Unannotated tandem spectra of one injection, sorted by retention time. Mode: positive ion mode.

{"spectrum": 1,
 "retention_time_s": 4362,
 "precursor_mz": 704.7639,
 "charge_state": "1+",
 "mass_to_charge": [184.0912,284.3052,326.2755,338.4113,340.3521,380.4034,669.8062,686.7766,687.7849],
 "int": [9,34,9,5,48,8,13,49,100]}

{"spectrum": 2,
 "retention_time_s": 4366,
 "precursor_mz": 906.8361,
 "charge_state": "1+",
 "mass_to_charge": [577.5901,578.5764,579.5242,604.6653,605.6532,606.6202,607.5468,632.6105,633.6110,889.8538],
 "int": [17,38,38,36,64,93,100,21,32,40]}

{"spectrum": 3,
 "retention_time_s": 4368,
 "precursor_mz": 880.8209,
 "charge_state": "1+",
 "mass_to_charge": [552.5721,577.6252,578.6519,579.6113,580.5912,581.5448,605.6552,606.6437,607.5993,863.8748],
 "int": [15,22,79,100,76,75,17,70,87,21]}

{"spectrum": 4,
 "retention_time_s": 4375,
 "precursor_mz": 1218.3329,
 "mass_to_charge": [608.9973,609.7974,610.6367],
 "int": [64,100,55]}

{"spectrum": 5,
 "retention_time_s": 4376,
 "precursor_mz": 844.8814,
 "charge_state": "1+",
 "mass_to_charge": [109.1009,123.1163,184.0729,536.6113,826.8694],
 "int": [4,4,100,15,6]}

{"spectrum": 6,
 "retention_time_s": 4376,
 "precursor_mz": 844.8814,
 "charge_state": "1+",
 "mass_to_charge": [184.0822,536.6992,659.5750,701.8969,786.7928,788.8403,808.9849,809.9850,826.8926,827.9048],
 "int": [11,20,17,6,6,23,11,25,76,100]}

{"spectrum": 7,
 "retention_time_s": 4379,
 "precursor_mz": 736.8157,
 "mass_to_charge": [372.3985,680.8167,718.1951,719.6834],
 "int": [5,5,4,100]}

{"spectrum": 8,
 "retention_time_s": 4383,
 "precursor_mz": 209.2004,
 "mass_to_charge": [139.1680,149.0090,166.9977,191.0116],
 "int": [14,100,59,87]}

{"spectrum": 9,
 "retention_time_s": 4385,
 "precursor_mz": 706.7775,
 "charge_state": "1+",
 "mass_to_charge": [184.1718,323.3749,351.3925,356.3804,384.4300,426.3984,688.8167,689.7536],
 "int": [11,5,5,37,6,22,30,100]}

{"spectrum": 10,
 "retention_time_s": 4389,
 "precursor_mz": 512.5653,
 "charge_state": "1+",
 "mass_to_charge": [356.3884,357.3911,358.3944],
 "int": [21,92,100]}

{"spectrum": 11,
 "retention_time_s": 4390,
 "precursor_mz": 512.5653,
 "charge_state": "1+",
 "mass_to_charge": [356.5330,357.4647,358.4107],
 "int": [22,95,100]}

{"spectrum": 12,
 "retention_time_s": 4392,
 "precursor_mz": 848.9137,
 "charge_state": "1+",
 "mass_to_charge": [549.5134,551.5374,575.5861,577.6009,603.6396,796.0574,813.9078,831.0333,831.9576,848.9044],
 "int": [31,7,25,29,11,17,66,48,100,90]}

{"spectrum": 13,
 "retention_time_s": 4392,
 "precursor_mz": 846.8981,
 "mass_to_charge": [184.0730],
 "int": [100]}

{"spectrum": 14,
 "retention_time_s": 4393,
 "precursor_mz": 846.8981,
 "mass_to_charge": [184.1134,547.6978,575.7425,590.6841,661.7488,793.9863,811.0779,811.9628,829.0575,829.9614],
 "int": [15,12,18,14,15,10,11,57,72,100]}

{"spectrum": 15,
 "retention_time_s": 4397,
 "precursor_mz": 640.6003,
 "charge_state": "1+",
 "mass_to_charge": [339.9820,355.3897,402.4224,422.9256,550.6943,606.8440,621.9197,622.7782,623.6482,624.3130],
 "int": [25,11,43,18,12,14,27,100,86,88]}

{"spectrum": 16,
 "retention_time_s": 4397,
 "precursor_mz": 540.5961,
 "mass_to_charge": [300.3254,301.3285,302.3318],
 "int": [42,100,58]}

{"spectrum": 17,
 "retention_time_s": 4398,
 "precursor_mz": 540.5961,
 "mass_to_charge": [302.3336],
 "int": [100]}

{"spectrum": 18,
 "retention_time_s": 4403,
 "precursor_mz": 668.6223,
 "mass_to_charge": [295.2718,340.0151,369.3524,370.4208,371.4035,522.6613,578.7469,650.6910,651.5710,652.4293],
 "int": [37,11,34,100,53,7,12,27,45,24]}

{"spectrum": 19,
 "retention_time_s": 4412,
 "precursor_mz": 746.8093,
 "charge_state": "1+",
 "mass_to_charge": [184.1580,338.2731,605.6495,710.9129,711.9355,728.1110,728.8945,729.8931],
 "int": [18,6,25,7,20,4,59,100]}

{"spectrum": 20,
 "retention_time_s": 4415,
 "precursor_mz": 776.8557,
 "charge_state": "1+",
 "mass_to_charge": [370.4307,758.1931,759.7466],
 "int": [5,4,100]}

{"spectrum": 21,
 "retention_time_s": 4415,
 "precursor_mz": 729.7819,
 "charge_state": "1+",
 "mass_to_charge": [95.0851,97.1007,109.1008,111.1165,123.1166,137.1323,141.1272,151.1479,165.1635,729.7885],
 "int": [12,13,22,9,29,16,8,10,11,100]}

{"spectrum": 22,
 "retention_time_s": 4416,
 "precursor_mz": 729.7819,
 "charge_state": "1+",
 "mass_to_charge": [393.4020,421.4935,505.4894,519.6110,589.7705,645.7646,659.8167,673.8250,702.9946,711.8283],
 "int": [9,9,9,9,9,12,11,12,16,100]}

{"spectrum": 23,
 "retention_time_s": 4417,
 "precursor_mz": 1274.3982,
 "mass_to_charge": [637.1266,637.8607,638.6422],
 "int": [76,100,58]}

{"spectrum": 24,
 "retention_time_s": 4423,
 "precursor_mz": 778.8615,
 "mass_to_charge": [371.4125,743.8301,760.9048,761.8597],
 "int": [6,4,27,100]}

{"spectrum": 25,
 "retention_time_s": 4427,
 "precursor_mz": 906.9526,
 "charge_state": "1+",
 "mass_to_charge": [577.6542,579.5966,605.6390,606.6708,607.6730,633.7170,635.8002,871.8701,889.1872,889.9916],
 "int": [9,18,100,7,36,21,9,9,19,10]}

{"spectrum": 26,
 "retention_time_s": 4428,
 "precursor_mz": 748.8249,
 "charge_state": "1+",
 "mass_to_charge": [184.0799,244.2527,300.3566,364.3876,426.4391,688.8127,714.0011,729.9514,730.9236,731.8694],
 "int": [9,4,19,7,25,6,6,4,46,100]}

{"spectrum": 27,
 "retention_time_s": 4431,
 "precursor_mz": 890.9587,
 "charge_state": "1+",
 "mass_to_charge": [95.0851,109.1014,123.1158,217.1217,300.3243,340.9472,412.9763,770.5234,872.9518,890.9668],
 "int": [3,2,3,5,2,2,3,2,5,100]}

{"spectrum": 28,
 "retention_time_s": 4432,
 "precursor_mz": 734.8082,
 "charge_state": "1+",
 "mass_to_charge": [184.0729,338.3774,354.3734,356.3874,734.8129],
 "int": [100,6,5,18,20]}

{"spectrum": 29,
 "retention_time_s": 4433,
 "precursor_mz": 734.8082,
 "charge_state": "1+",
 "mass_to_charge": [183.9956,356.4059,688.9033,716.8198,717.8234],
 "int": [11,10,7,15,100]}

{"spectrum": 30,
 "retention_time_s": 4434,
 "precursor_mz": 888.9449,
 "mass_to_charge": [409.4648,493.4940,589.4719,591.6484,836.0991,853.0261,853.9663,870.1392,871.1085,871.9670],
 "int": [5,5,5,5,7,7,51,8,50,100]}

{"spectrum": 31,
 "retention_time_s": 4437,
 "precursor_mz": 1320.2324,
 "mass_to_charge": [666.8456,667.6071,692.7281,694.7346,695.6116,708.6471,709.7172,1274.2910,1284.5168,1302.5060],
 "int": [21,20,20,67,58,50,30,19,23,100]}

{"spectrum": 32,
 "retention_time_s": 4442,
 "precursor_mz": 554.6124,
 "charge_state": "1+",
 "mass_to_charge": [283.3190,296.3302,297.3340,298.3371,356.3885,357.3912,358.3946,535.6011,536.5989,554.6146],
 "int": [5,13,20,5,26,99,84,12,5,100]}

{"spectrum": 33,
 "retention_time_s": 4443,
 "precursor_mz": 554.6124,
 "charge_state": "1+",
 "mass_to_charge": [358.3730],
 "int": [100]}

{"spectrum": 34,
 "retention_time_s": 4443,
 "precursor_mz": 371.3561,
 "mass_to_charge": [136.1058,162.1584,204.1948,234.2554,244.2524,245.2671,259.2719,260.2990,288.2816,289.3103],
 "int": [55,69,49,68,100,81,65,54,53,72]}

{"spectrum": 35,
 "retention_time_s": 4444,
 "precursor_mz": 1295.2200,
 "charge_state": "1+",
 "mass_to_charge": [666.6899,667.7375,668.6906,692.6745,694.6059,696.7224,1040.9705,1042.9612,1277.3881,1278.4263],
 "int": [89,33,25,73,81,20,20,33,100,29]}

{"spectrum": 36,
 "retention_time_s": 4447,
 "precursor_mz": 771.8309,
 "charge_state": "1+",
 "mass_to_charge": [393.4697,561.6778,617.7247,645.9278,673.9321,687.8712,701.8592,715.8416,744.9823,753.9047],
 "int": [9,10,10,11,11,11,11,13,14,100]}

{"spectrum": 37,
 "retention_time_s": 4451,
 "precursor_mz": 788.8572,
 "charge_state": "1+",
 "mass_to_charge": [109.1007,123.1165,124.9993,184.0729,284.2945,788.8552],
 "int": [5,4,5,100,8,48]}

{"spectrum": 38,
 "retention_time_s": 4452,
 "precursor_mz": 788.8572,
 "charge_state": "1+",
 "mass_to_charge": [184.0574,284.2971,603.6001,753.9868,770.9107,771.8819],
 "int": [19,7,7,21,44,100]}

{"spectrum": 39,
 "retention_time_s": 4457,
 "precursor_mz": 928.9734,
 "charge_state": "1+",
 "mass_to_charge": [873.1133,893.2240,894.0933,911.0887,912.0931],
 "int": [10,6,15,45,100]}

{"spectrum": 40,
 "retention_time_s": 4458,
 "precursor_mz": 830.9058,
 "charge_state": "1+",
 "mass_to_charge": [184.0401,340.3147,732.8755,746.9755,774.9142,788.9614,794.9929,795.9533,812.9460,813.9528],
 "int": [25,8,53,7,9,9,10,27,100,93]}

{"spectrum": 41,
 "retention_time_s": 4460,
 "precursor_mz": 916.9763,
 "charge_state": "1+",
 "mass_to_charge": [863.9638,881.9885,899.1501,900.0082],
 "int": [12,100,13,24]}

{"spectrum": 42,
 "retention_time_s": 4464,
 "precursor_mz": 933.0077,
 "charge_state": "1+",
 "mass_to_charge": [577.6546,605.6143,633.6728,659.6921,857.9819,879.9976,898.0740,914.4716,915.3052,916.0484],
 "int": [9,17,17,9,6,31,86,10,42,100]}

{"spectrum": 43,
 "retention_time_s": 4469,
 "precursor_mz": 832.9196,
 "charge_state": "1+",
 "mass_to_charge": [184.0730,282.3148,520.5800,534.5963,548.6124,562.6259,576.6429,590.6577,814.9085,832.9183],
 "int": [38,3,15,3,3,3,18,12,15,100]}

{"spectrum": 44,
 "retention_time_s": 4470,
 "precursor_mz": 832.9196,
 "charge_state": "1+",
 "mass_to_charge": [184.0651,342.3893,520.6700,576.7039,734.6951,798.0647,814.4760,815.1777,816.0102],
 "int": [24,8,5,5,5,5,9,51,100]}

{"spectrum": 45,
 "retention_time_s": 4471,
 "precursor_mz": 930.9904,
 "mass_to_charge": [283.1437,297.2909,367.3748,395.3406,631.6721,878.0848,895.9655,912.5280,913.1505,914.0300],
 "int": [5,5,6,5,10,9,56,7,41,100]}

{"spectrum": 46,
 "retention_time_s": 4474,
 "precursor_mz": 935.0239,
 "mass_to_charge": [899.0164,900.0449,917.0201,918.0244],
 "int": [9,15,100,13]}

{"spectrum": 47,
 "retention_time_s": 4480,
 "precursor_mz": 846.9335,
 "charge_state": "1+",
 "mass_to_charge": [534.5970,535.5999,562.6284,590.6592,591.6630,594.6548,828.9266,829.9291,830.9333,846.9355],
 "int": [5,2,1,9,4,1,4,3,1,100]}

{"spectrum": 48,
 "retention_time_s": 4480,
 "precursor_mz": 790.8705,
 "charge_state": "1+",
 "mass_to_charge": [552.5807,592.8217,605.6524,772.2823,772.9736,773.9214],
 "int": [7,32,53,5,26,100]}

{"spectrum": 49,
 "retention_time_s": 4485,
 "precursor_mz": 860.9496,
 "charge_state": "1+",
 "mass_to_charge": [842.3319,843.8708],
 "int": [7,100]}

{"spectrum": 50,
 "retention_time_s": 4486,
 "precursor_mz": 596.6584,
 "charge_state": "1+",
 "mass_to_charge": [358.4318],
 "int": [100]}

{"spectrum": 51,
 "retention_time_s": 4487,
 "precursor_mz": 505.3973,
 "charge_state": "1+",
 "mass_to_charge": [193.1894,268.0462,281.1792,431.2796,447.3475,448.4213,459.5435,487.4175,488.4023,497.0117],
 "int": [17,12,14,17,24,15,14,100,57,30]}

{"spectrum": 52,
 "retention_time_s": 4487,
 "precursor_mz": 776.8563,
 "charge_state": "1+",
 "mass_to_charge": [184.0728,268.2990,272.2941,282.3148,296.3301,300.3251,352.3563,356.3878,758.8461,776.8578],
 "int": [26,16,45,13,29,100,13,19,12,92]}

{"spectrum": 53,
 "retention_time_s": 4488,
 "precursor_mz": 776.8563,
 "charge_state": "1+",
 "mass_to_charge": [356.4059,646.8499,759.2606,759.9618],
 "int": [4,6,29,100]}

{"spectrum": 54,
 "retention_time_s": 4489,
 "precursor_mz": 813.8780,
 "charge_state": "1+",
 "mass_to_charge": [184.0371,531.7577,631.7184,659.8743,701.7785,715.9016,743.8267,757.9901,787.0500,795.9509],
 "int": [15,9,7,8,8,8,10,11,16,100]}

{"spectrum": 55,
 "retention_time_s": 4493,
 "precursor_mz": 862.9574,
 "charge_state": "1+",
 "mass_to_charge": [356.4246,844.0844,845.1741,845.9470],
 "int": [7,9,35,100]}

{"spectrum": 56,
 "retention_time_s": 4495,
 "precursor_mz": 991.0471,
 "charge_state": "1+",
 "mass_to_charge": [577.5308,579.5620,605.5934,607.6017,661.6971,663.6895,689.6825,691.7057,717.7234,974.0029],
 "int": [25,62,46,7,7,13,100,46,66,17]}

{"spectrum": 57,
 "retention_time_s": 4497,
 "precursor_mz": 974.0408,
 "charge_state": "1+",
 "mass_to_charge": [217.0853,675.6031,689.5679,919.0896,922.1446,939.3149,940.1470,943.1592,957.1149,958.0388],
 "int": [11,10,9,15,38,13,54,9,84,100]}

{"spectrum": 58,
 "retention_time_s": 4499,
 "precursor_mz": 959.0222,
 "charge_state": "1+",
 "mass_to_charge": [906.1203,924.0887,941.3533,942.1301],
 "int": [12,100,11,24]}

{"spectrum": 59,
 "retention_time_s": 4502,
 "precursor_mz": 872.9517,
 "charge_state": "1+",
 "mass_to_charge": [575.7067,578.7268,599.6775,687.6692,774.9297,789.0490,836.9763,837.9811,855.0826,856.0204],
 "int": [5,8,5,10,20,5,6,18,62,100]}

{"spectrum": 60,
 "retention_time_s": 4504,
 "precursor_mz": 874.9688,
 "mass_to_charge": [575.6154,577.6078,601.5688,603.5203,689.7693,840.0502,856.1601,857.2057,858.0074],
 "int": [14,5,8,6,5,7,5,38,100]}

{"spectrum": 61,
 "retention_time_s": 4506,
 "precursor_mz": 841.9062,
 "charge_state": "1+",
 "mass_to_charge": [547.5875,631.6797,645.8005,659.7586,673.7632,687.7469,715.8245,729.8026,757.8862,823.9161],
 "int": [10,11,9,10,11,16,11,10,12,100]}

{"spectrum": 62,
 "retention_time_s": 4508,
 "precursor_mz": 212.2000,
 "mass_to_charge": [58.0215,114.1119,127.1636,137.1198,154.1927,166.2133,170.1513,184.1076,194.0973,195.2271],
 "int": [32,11,12,8,11,48,9,9,100,36]}

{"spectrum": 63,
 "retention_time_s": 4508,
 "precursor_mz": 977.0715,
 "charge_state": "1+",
 "mass_to_charge": [250.0639,323.7570,356.7663,394.4467,394.8796,508.4759,686.9813,771.9355,847.6295,921.8375],
 "int": [91,74,78,81,86,86,76,78,92,100]}

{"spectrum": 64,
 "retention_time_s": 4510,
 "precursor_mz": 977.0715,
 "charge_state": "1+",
 "mass_to_charge": [922.0225,941.1026,942.2180,959.1450,960.1892,977.0726],
 "int": [9,11,14,100,16,83]}

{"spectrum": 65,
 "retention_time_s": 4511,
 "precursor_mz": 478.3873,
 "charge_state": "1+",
 "mass_to_charge": [168.1934,175.1044,421.3234,433.4983,436.1643,442.5228,443.4094,460.4233,461.4182,462.5622],
 "int": [14,9,12,12,8,9,8,100,48,8]}

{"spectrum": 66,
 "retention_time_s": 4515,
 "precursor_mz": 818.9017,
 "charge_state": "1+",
 "mass_to_charge": [801.0683,801.9413],
 "int": [26,100]}

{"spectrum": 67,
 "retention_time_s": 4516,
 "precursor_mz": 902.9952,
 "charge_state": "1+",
 "mass_to_charge": [603.5912,884.1497,885.2545,886.0889],
 "int": [33,7,32,100]}

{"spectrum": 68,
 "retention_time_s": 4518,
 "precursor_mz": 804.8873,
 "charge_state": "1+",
 "mass_to_charge": [184.0730,272.2942,282.3149,296.3304,300.3253,328.3567,356.3881,786.8766,804.8879],
 "int": [8,7,12,30,100,5,4,10,54]}

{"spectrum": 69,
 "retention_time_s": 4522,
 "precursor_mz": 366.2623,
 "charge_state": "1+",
 "mass_to_charge": [93.0671,136.9017,197.0582,238.1479,257.8404,288.7018,307.6685,366.2644],
 "int": [26,34,39,31,28,27,30,100]}

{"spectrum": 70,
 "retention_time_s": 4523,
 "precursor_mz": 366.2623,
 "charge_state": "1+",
 "mass_to_charge": [106.1383,226.7817,266.2458,291.3531,309.0314,311.1877,323.2981,339.2942,340.0690,348.4112],
 "int": [8,6,9,8,100,18,8,14,35,51]}

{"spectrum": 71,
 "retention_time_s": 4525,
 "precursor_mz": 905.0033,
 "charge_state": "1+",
 "mass_to_charge": [356.3624,577.6743,603.6332,604.6750,605.6450,631.6826,886.0543,887.3036,888.0725],
 "int": [6,8,12,6,29,6,8,38,100]}

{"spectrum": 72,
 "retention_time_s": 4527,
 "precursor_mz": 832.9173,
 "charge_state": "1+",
 "mass_to_charge": [184.1115,356.4405,552.7228,815.0626,815.9980],
 "int": [35,8,4,37,100]}

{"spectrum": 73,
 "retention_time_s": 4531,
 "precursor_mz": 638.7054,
 "mass_to_charge": [357.4278,358.3912,620.7111],
 "int": [100,57,5]}

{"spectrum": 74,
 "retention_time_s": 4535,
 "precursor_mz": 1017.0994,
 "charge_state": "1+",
 "mass_to_charge": [605.7266,661.7225,689.7264,717.9072,941.2102,942.1137,964.3466,982.1116,999.2315,1000.1674],
 "int": [8,10,9,7,13,6,9,66,71,100]}

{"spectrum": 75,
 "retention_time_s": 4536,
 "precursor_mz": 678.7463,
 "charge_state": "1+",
 "mass_to_charge": [272.2710,300.3003,310.3326,338.3903,356.3873,548.6889,660.8507,661.6526],
 "int": [100,55,8,8,13,4,5,6]}

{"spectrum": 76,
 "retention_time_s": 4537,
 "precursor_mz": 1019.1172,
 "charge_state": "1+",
 "mass_to_charge": [605.6272,691.7194,717.8002,719.8976,745.8903,964.1209,983.2879,984.2769,1001.2699,1002.2659],
 "int": [18,8,29,16,8,8,13,9,100,11]}

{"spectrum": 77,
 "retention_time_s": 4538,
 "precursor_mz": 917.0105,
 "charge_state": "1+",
 "mass_to_charge": [95.0848,97.1009,109.1005,111.1167,123.1170,184.0719,300.3217,657.7788,898.9990,917.0106],
 "int": [12,14,13,12,8,7,9,7,6,100]}

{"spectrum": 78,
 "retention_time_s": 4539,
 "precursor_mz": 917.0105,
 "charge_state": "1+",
 "mass_to_charge": [882.0793,898.5076,899.3577,900.0953],
 "int": [11,8,34,100]}

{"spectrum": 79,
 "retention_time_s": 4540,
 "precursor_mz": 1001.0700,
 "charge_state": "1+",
 "mass_to_charge": [927.1204,948.1656,966.0834,983.1567,984.1235],
 "int": [11,13,100,21,28]}

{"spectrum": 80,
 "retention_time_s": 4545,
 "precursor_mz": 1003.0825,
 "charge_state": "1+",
 "mass_to_charge": [929.1423,949.6417,950.2750,968.1627,985.2350,986.1372,1003.0700],
 "int": [6,6,10,100,20,83,66]}

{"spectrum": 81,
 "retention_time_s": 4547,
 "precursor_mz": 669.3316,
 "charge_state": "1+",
 "mass_to_charge": [277.3029,295.2647,340.0468,552.7026,650.8293,652.1616],
 "int": [8,78,16,18,12,100]}

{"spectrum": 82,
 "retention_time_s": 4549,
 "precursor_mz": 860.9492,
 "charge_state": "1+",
 "mass_to_charge": [184.0729,185.0760,300.3251,356.3876],
 "int": [100,6,11,13]}

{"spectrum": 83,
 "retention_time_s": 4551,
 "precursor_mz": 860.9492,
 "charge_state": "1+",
 "mass_to_charge": [184.0927,356.4221,843.1286,843.9650],
 "int": [5,7,18,100]}

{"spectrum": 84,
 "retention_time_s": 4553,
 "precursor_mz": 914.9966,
 "mass_to_charge": [578.6744,816.9565,879.2210,880.1476,885.0422,897.0418,898.0394],
 "int": [6,7,5,12,4,38,100]}

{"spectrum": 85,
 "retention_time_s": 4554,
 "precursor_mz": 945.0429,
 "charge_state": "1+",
 "mass_to_charge": [926.8646,927.9309,945.0470],
 "int": [21,100,20]}

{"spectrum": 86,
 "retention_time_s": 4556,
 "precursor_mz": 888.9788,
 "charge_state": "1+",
 "mass_to_charge": [300.2266,589.6750,853.9941,871.1472,872.0361],
 "int": [8,6,4,44,100]}

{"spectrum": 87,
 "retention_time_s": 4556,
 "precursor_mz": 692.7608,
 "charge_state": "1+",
 "mass_to_charge": [282.3151,286.3099,300.3257,328.3567,352.3933,370.4040,380.4242,454.4978,674.7524,692.7631],
 "int": [12,3,2,2,6,3,5,3,6,100]}

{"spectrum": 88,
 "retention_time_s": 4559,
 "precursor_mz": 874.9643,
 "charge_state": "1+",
 "mass_to_charge": [575.6697,577.5944,601.6584,689.8718,857.0870,858.0128],
 "int": [10,7,9,6,32,100]}

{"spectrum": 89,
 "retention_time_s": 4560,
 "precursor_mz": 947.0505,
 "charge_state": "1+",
 "mass_to_charge": [356.4421,928.0883,929.2902,930.0831,947.0598],
 "int": [6,5,42,100,35]}

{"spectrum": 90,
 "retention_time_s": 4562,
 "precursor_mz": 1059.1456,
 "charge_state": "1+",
 "mass_to_charge": [773.7704,806.6613,983.2245,984.1938,1003.3744,1006.2538,1023.4171,1024.2001,1041.1846,1042.1293],
 "int": [6,9,13,5,8,17,9,71,55,100]}

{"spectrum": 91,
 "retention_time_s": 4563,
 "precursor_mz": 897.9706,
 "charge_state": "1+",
 "mass_to_charge": [547.6876,603.7462,673.7056,687.8796,771.9042,813.9869,828.0909,842.0262,880.0014,880.7436],
 "int": [9,9,8,8,11,11,11,10,100,17]}

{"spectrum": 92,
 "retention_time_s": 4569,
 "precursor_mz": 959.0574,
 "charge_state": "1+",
 "mass_to_charge": [631.7219,659.7761,924.0388,941.0120,942.0748],
 "int": [6,5,14,39,100]}

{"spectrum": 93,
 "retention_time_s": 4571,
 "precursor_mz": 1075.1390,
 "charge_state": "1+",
 "mass_to_charge": [775.7247,950.1631,1010.2123,1012.0797,1022.1804,1028.0096,1039.1724,1040.1282,1057.2816,1058.2908],
 "int": [10,10,37,11,31,31,11,27,100,24]}

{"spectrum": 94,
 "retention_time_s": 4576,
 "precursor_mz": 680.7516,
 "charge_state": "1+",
 "mass_to_charge": [356.3881,357.3911,358.3942],
 "int": [45,100,52]}

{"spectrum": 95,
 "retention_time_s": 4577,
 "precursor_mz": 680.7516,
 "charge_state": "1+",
 "mass_to_charge": [357.4373,358.4200],
 "int": [100,57]}

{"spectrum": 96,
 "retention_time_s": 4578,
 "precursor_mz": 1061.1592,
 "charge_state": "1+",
 "mass_to_charge": [1006.0779,1008.2949,1025.3484,1026.2532,1043.2360,1044.2267],
 "int": [5,5,8,10,100,11]}

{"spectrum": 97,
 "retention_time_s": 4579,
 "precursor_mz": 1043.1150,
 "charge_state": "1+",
 "mass_to_charge": [969.1851,990.1011,1008.0599,1025.1550,1026.1439],
 "int": [8,14,100,17,27]}

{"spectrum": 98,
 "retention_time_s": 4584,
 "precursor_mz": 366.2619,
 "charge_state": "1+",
 "mass_to_charge": [154.1941,279.2568,306.0984,309.0823,311.2784,322.3628,331.3471,340.1166,348.2915,349.3396],
 "int": [8,6,11,100,9,43,17,57,38,38]}

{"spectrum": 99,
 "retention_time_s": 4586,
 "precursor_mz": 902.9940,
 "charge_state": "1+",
 "mass_to_charge": [590.7233,603.6008,885.0650,886.0613],
 "int": [4,21,20,100]}

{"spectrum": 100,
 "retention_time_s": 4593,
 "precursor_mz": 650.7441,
 "mass_to_charge": [576.7610,594.7221,650.7443],
 "int": [3,60,100]}

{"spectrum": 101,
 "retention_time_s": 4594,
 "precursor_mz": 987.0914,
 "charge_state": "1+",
 "mass_to_charge": [659.7375,687.7325,967.4991,968.4045,969.3470,970.1428],
 "int": [6,6,4,5,51,100]}

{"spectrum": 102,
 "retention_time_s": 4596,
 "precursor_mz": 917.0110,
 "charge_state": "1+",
 "mass_to_charge": [898.9241,900.0182],
 "int": [25,100]}

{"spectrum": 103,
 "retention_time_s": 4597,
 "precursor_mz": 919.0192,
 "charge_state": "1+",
 "mass_to_charge": [606.8543,619.8766,632.8480,680.9399,873.1605,884.0331,887.1895,901.0692,902.0706,902.8260],
 "int": [6,4,5,10,12,6,5,68,100,7]}

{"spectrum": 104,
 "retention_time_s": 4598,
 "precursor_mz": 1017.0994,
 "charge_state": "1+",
 "mass_to_charge": [982.3027,999.0732,1000.1985],
 "int": [4,4,100]}

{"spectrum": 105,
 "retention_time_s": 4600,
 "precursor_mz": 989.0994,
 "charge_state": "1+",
 "mass_to_charge": [605.7300,689.8754,860.1052,870.7679,891.1572,901.1491,904.7109,947.2268,970.9149,972.0681],
 "int": [4,7,4,5,13,6,8,5,16,100]}

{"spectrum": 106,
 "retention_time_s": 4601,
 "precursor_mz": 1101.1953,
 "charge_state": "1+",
 "mass_to_charge": [689.7449,802.0013,827.9951,1026.3015,1045.2710,1048.3318,1065.3835,1066.3754,1083.2612,1084.3383],
 "int": [13,19,7,7,9,32,16,56,31,100]}

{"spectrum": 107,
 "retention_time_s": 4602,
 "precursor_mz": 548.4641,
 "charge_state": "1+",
 "mass_to_charge": [179.1070,239.1467,270.2564,296.3403,442.7400,469.5725,475.2632,490.4325,530.6920,531.5048],
 "int": [13,16,14,15,15,15,26,73,100,74]}

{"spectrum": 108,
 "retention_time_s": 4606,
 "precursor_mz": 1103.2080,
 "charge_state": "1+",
 "mass_to_charge": [1067.1572,1068.2100,1085.1935,1086.1790],
 "int": [9,9,100,6]}

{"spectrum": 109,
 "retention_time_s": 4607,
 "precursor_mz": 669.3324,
 "mass_to_charge": [295.3229,339.8488,538.7609,552.6805,580.7008,611.6236,650.9657,651.7367,652.4460],
 "int": [85,27,5,39,5,5,11,29,100]}

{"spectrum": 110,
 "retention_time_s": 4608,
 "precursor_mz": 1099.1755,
 "mass_to_charge": [563.6137,713.7951,745.8024,1039.2648,1043.1984,1063.3403,1064.2654,1065.1259,1081.2570,1082.2075],
 "int": [9,7,9,9,9,18,76,11,68,100]}

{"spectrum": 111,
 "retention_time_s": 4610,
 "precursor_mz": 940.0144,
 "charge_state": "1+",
 "mass_to_charge": [533.6594,561.6929,575.7599,687.9429,758.0333,828.0084,856.0834,870.0300,922.1337,923.1845],
 "int": [7,8,8,8,9,8,10,11,100,10]}

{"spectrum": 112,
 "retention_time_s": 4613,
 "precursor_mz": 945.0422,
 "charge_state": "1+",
 "mass_to_charge": [926.1079,927.3054,928.1477],
 "int": [5,29,100]}

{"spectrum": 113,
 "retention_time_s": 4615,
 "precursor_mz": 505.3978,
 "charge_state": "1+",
 "mass_to_charge": [111.0702,123.1055,317.1243,393.3867,406.7061,430.2156,470.4000,487.4738,488.2797,496.9526],
 "int": [10,23,12,10,12,10,11,100,29,15]}

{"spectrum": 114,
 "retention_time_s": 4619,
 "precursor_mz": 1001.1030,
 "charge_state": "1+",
 "mass_to_charge": [675.9239,676.7907,888.1395,966.2543,971.3414,973.2070,983.0573,984.1335],
 "int": [6,6,6,7,6,5,46,100]}

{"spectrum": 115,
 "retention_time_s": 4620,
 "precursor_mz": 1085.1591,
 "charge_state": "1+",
 "mass_to_charge": [1011.3778,1032.2712,1049.5165,1050.2864,1067.3097,1068.2891],
 "int": [4,13,13,100,14,35]}

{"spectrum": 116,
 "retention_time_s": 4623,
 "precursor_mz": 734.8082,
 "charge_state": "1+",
 "mass_to_charge": [184.0729,328.3564,338.3773,356.3878,734.8124],
 "int": [32,100,6,30,5]}

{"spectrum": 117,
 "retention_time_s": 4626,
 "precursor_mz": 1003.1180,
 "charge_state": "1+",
 "mass_to_charge": [356.2798,622.8285,764.9479,846.9798,849.1214,942.9977,968.1751,985.3051,986.3149,1003.1296],
 "int": [8,4,6,6,6,4,5,21,35,100]}

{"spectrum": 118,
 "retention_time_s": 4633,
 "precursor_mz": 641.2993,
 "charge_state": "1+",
 "mass_to_charge": [267.3362,340.1595,622.6630,624.2021],
 "int": [37,12,7,100]}

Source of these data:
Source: Homo sapiens
Mass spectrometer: LTQ Orbitrap Velos
Run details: treatment: icMERS-CoV infection; method: lipidomics, positive mode, HSS T3 column, LTQ Orbitrap Velos; material: primary human microvascular endothelial cells; time: 0 h; extract: MPLEx chloroform phase (lipids)
Title: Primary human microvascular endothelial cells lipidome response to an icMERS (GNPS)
